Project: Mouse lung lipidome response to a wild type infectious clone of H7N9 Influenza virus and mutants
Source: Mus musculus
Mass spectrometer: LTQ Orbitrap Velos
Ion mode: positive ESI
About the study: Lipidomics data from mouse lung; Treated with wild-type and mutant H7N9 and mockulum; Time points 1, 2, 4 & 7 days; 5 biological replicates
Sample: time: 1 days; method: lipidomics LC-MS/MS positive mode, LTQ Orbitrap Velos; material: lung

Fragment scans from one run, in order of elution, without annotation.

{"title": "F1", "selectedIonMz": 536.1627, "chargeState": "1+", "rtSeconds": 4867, "ions": [[100.1118, 6.0], [149.0443, 60.1], [167.0546, 12.9], [221.0834, 11.3], [223.0624, 9.9], [225.0416, 5.1], [239.0940, 5.7], [281.0500, 72.8], [299.0606, 100.0], [326.9643, 7.4], [341.0167, 9.0], [344.9750, 26.6], [359.0272, 16.4], [415.0350, 36.7], [417.8560, 10.6], [476.8692, 8.2]]}

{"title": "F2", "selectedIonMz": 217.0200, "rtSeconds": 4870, "ions": [[101.0050, 5.8], [111.1441, 10.4], [115.1199, 4.8], [117.0914, 4.0], [135.0764, 5.1], [145.0968, 4.1], [147.1451, 10.7], [155.0258, 42.3], [155.9693, 6.4], [157.0117, 87.5], [157.9973, 28.7], [161.0956, 11.9], [173.0834, 54.4], [174.8976, 16.0], [175.9712, 45.9], [185.1617, 9.7], [189.0227, 5.0], [199.0271, 100.0], [200.0524, 10.7]]}

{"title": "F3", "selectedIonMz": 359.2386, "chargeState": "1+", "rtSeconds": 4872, "ions": [[109.1397, 5.0], [115.0874, 4.9], [123.0934, 6.3], [149.0282, 4.5], [213.2047, 5.0], [228.9923, 6.1], [237.2190, 6.4], [238.2470, 4.7], [247.2052, 5.7], [255.1855, 7.0], [256.2574, 5.2], [267.1946, 5.3], [271.1659, 15.2], [285.2766, 16.0], [295.3117, 5.1], [299.2557, 22.3], [300.1602, 7.9], [301.1450, 13.7], [303.1436, 5.5], [313.2595, 10.1], [314.1323, 9.6], [315.2835, 5.6], [316.3694, 10.7], [317.2184, 11.6], [323.3204, 6.1], [325.2654, 4.3], [341.3341, 100.0], [342.3083, 26.3]]}

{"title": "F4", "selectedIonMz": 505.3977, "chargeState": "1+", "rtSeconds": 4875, "ions": [[221.2689, 5.6], [281.1653, 6.4], [282.1405, 7.1], [323.2958, 4.1], [406.2887, 6.8], [417.3642, 8.2], [429.3331, 4.7], [445.3294, 14.3], [446.3570, 4.2], [447.2869, 14.1], [459.5379, 5.3], [460.3340, 11.5], [463.4074, 6.3], [469.4978, 11.2], [471.2213, 4.7], [487.4207, 100.0], [488.3889, 24.5], [496.9987, 7.4]]}

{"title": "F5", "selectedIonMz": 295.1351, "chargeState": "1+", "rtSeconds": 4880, "ions": [[123.1384, 9.5], [137.0529, 4.9], [149.0885, 5.0], [177.1796, 4.7], [179.1555, 4.1], [183.1523, 4.6], [207.0267, 16.1], [235.1481, 12.0], [237.0876, 95.2], [249.1689, 4.2], [253.2289, 5.4], [259.3082, 9.5], [267.2890, 4.5], [277.1733, 100.0], [278.1735, 7.7]]}

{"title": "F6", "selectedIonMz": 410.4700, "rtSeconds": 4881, "ions": [[123.1338, 5.5], [216.9638, 96.4], [277.3345, 5.2], [278.2747, 5.9], [325.2289, 6.9], [336.3353, 8.1], [347.2648, 6.1], [350.1946, 33.2], [351.2367, 11.6], [352.3594, 13.8], [353.1721, 10.7], [365.3151, 9.2], [368.1708, 6.1], [369.2043, 9.5], [374.3404, 21.1], [375.3386, 5.4], [392.3248, 100.0], [393.3596, 45.7], [394.1841, 4.8]]}

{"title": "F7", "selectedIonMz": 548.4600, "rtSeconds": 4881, "ions": [[95.0853, 4.9], [100.1118, 100.0], [101.1152, 12.6], [196.9911, 4.2], [305.1374, 5.3], [306.1421, 4.9]]}

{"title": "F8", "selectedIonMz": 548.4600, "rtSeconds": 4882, "ions": [[279.0530, 6.1], [305.1939, 12.6], [306.1097, 19.4], [341.2334, 7.3], [403.2685, 5.7], [418.2019, 16.7], [431.4491, 5.7], [437.2585, 6.6], [447.6890, 9.4], [448.4619, 15.8], [449.3449, 39.3], [459.4807, 5.5], [460.4210, 5.0], [472.2786, 6.4], [475.4225, 17.3], [487.6819, 5.2], [488.4635, 21.5], [489.3118, 10.4], [490.2861, 12.0], [491.0713, 13.9], [493.3275, 7.6], [503.4110, 17.8], [504.3133, 4.9], [512.2922, 12.9], [513.2606, 13.9], [529.7430, 12.0], [530.4902, 100.0], [531.4152, 70.5]]}

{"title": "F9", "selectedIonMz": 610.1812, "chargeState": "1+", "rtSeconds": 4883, "ions": [[149.0443, 19.5], [221.0835, 28.8], [239.0939, 14.0], [281.0502, 16.2], [283.2620, 12.4], [285.0085, 36.7], [299.0608, 20.1], [344.9749, 5.9], [355.0687, 100.0], [400.9827, 13.2], [415.0352, 8.3], [418.9938, 8.5]]}

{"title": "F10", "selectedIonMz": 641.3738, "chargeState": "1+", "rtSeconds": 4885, "ions": [[194.9648, 49.1], [223.0339, 16.0], [283.2395, 36.7], [284.2508, 14.8], [285.2397, 16.9], [295.3400, 12.4], [311.2539, 18.3], [313.3159, 15.7], [339.1862, 13.5], [447.4781, 14.4], [453.3180, 18.2], [469.4668, 23.3], [493.4844, 11.8], [495.2936, 12.8], [511.3109, 21.9], [556.5870, 17.0], [565.5479, 14.8], [567.3915, 18.8], [578.5073, 13.1], [581.4578, 16.9], [582.6700, 11.9], [583.4510, 21.1], [597.8468, 11.9], [605.6172, 13.6], [607.4914, 11.6], [622.8885, 55.6], [623.6752, 100.0], [624.5684, 47.4]]}

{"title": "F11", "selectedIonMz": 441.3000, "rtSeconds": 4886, "ions": [[100.1393, 7.3], [123.0344, 12.4], [129.0165, 12.5], [221.0493, 11.7], [235.1330, 12.8], [237.1470, 12.5], [251.1352, 10.0], [253.0638, 14.8], [259.0793, 9.3], [269.1483, 27.2], [283.1865, 32.1], [287.2524, 16.1], [293.1858, 7.6], [295.2795, 7.4], [301.1819, 7.8], [309.2433, 14.1], [311.1127, 28.2], [315.1844, 19.5], [353.2757, 9.5], [367.2403, 19.2], [381.2255, 49.1], [382.2466, 10.0], [383.2935, 19.8], [385.1783, 8.8], [395.4188, 11.6], [405.3330, 13.3], [423.2609, 100.0], [424.3087, 37.6]]}

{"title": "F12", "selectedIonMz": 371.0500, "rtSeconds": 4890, "ions": [[128.9406, 6.0], [146.9900, 7.9], [195.0029, 8.4], [241.0593, 8.3], [259.1134, 24.0], [294.9258, 4.7], [311.0270, 5.2], [328.9674, 45.8], [352.3638, 5.3], [353.1786, 13.9], [355.0283, 100.0]]}
